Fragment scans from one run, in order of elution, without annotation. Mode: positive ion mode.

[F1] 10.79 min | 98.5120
86.0113: 80;
87.0042: 999;
95.0128: 117;
96.0086: 531;
97.0118: 78

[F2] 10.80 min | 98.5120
82.9971: 121;
84.9489: 73;
87.0052: 999;
96.0095: 829;
96.0557: 55

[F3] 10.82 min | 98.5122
77.9943: 38;
87.0042: 890;
90.9466: 75;
95.0130: 57;
96.0094: 999

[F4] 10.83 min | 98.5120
77.9999: 25;
84.9504: 52;
86.0044: 119;
87.0035: 453;
90.9498: 54;
91.9473: 67;
96.0091: 999

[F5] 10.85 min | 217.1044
149.9773: 89;
152.0204: 48;
158.9790: 133;
191.0151: 58;
196.9592: 109;
217.1027: 999

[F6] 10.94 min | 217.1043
113.9665: 155;
124.9681: 81;
129.9812: 83;
131.0582: 76;
134.9728: 79;
181.1571: 81;
212.9459: 124;
217.1023: 999

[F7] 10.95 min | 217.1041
102.9461: 90;
155.0586: 137;
165.0403: 125;
169.9194: 159;
197.9482: 143;
203.9395: 78;
213.9201: 44;
217.1016: 999

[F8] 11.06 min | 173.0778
82.9445: 100;
84.9562: 57;
90.9020: 48;
90.9450: 71;
104.0070: 74;
107.9493: 137;
112.9552: 57;
122.0201: 108;
130.9678: 111;
131.9307: 88;
135.9526: 91;
141.9473: 91;
143.9662: 125;
148.9770: 242;
149.0218: 108;
150.0154: 333;
150.9703: 91;
153.9525: 34;
162.0080: 88;
173.0777: 999

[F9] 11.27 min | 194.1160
89.0538: 122;
107.0468: 119;
113.9428: 119;
135.0426: 424;
147.9607: 87;
168.9470: 84;
175.0908: 80;
181.9704: 64;
188.9234: 90;
194.1195: 999

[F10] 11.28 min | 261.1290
148.0462: 115;
149.1315: 134;
160.9082: 115;
173.0390: 152;
191.8802: 110;
214.9337: 101;
219.9451: 226;
219.9752: 198;
226.8867: 166;
227.9250: 138;
236.9106: 170;
242.0071: 74;
243.8968: 189;
253.0105: 83;
255.8843: 55;
259.1163: 138;
261.1253: 999

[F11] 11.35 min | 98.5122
87.0041: 383;
96.0099: 999;
98.5118: 466

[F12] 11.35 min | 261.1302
135.9229: 174;
138.9887: 100;
186.9380: 170;
188.9435: 66;
203.1137: 145;
215.0822: 178;
217.1049: 120;
221.0334: 166;
224.1784: 58;
236.8888: 211;
261.1283: 999

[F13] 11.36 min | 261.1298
186.9288: 78;
211.0568: 115;
226.8999: 138;
227.8919: 180;
237.9452: 157;
240.9247: 138;
241.8651: 161;
254.9454: 147;
261.1338: 999

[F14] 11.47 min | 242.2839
83.0848: 103;
85.1037: 130;
242.2812: 999

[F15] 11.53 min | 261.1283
156.8632: 107;
189.1191: 80;
189.8196: 95;
218.9340: 142;
246.1212: 89;
261.1317: 999

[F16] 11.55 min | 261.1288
157.1373: 126;
157.8880: 100;
236.8837: 122;
236.9319: 111;
259.1156: 185;
261.1293: 999

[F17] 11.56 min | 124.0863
83.0612: 111;
113.9503: 126;
124.0870: 999

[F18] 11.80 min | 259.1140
81.0702: 110;
176.0809: 73;
218.1146: 113;
230.2378: 90;
252.9471: 169;
259.1163: 999

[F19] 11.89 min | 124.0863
83.0604: 106;
84.6133: 26;
124.0866: 999

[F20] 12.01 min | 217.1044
144.0480: 37;
217.1049: 999

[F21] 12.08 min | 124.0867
83.0601: 80;
124.0867: 999

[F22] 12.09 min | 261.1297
107.0879: 109;
241.2693: 94;
261.1306: 999

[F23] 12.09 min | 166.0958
83.0589: 201;
85.0439: 107;
95.0842: 159;
107.0528: 159;
124.0832: 196;
166.0981: 999

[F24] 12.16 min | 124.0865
78.9847: 103;
83.0594: 55;
124.0874: 999

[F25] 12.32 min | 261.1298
94.0396: 91;
172.0716: 150;
179.9897: 111;
259.1154: 46;
261.1281: 999

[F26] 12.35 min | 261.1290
80.9443: 109;
134.0908: 130;
136.0371: 88;
150.0769: 109;
190.8610: 143;
198.9434: 71;
202.0556: 92;
226.8940: 97;
231.9013: 113;
236.8862: 109;
241.2587: 139;
261.1286: 999

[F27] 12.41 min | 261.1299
186.0781: 131;
200.8720: 114;
214.9235: 65;
249.9068: 114;
259.1085: 131;
259.2145: 48;
261.1303: 999

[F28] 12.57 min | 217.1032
133.9305: 75;
151.9461: 124;
163.9644: 130;
164.9949: 69;
169.9456: 100;
170.9077: 81;
175.9610: 57;
199.1627: 97;
205.9316: 60;
217.1013: 999

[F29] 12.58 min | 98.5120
77.9982: 186;
86.0065: 611;
87.0058: 999;
90.9457: 112;
95.0110: 406;
96.0104: 160

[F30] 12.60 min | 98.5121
87.0042: 931;
95.0122: 99;
96.0099: 999;
97.0109: 124

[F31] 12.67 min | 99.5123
78.8905: 59;
78.9984: 29;
87.0042: 999;
88.0047: 243;
89.0048: 80;
90.0100: 68;
96.0087: 872;
97.0098: 895;
98.0052: 97

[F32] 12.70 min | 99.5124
78.0014: 90;
87.0048: 734;
88.0049: 229;
88.0252: 106;
89.0016: 123;
89.9487: 69;
90.0055: 54;
90.9475: 50;
92.9494: 44;
96.0090: 943;
97.0104: 999;
98.0069: 334

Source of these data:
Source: Homo sapiens
Mass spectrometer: maXis
Study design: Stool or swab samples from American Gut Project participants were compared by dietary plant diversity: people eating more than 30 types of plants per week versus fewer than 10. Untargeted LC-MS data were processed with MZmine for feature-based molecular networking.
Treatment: diet with more than 30 types of plants
Method: maXis QTOF LC-MS
Title: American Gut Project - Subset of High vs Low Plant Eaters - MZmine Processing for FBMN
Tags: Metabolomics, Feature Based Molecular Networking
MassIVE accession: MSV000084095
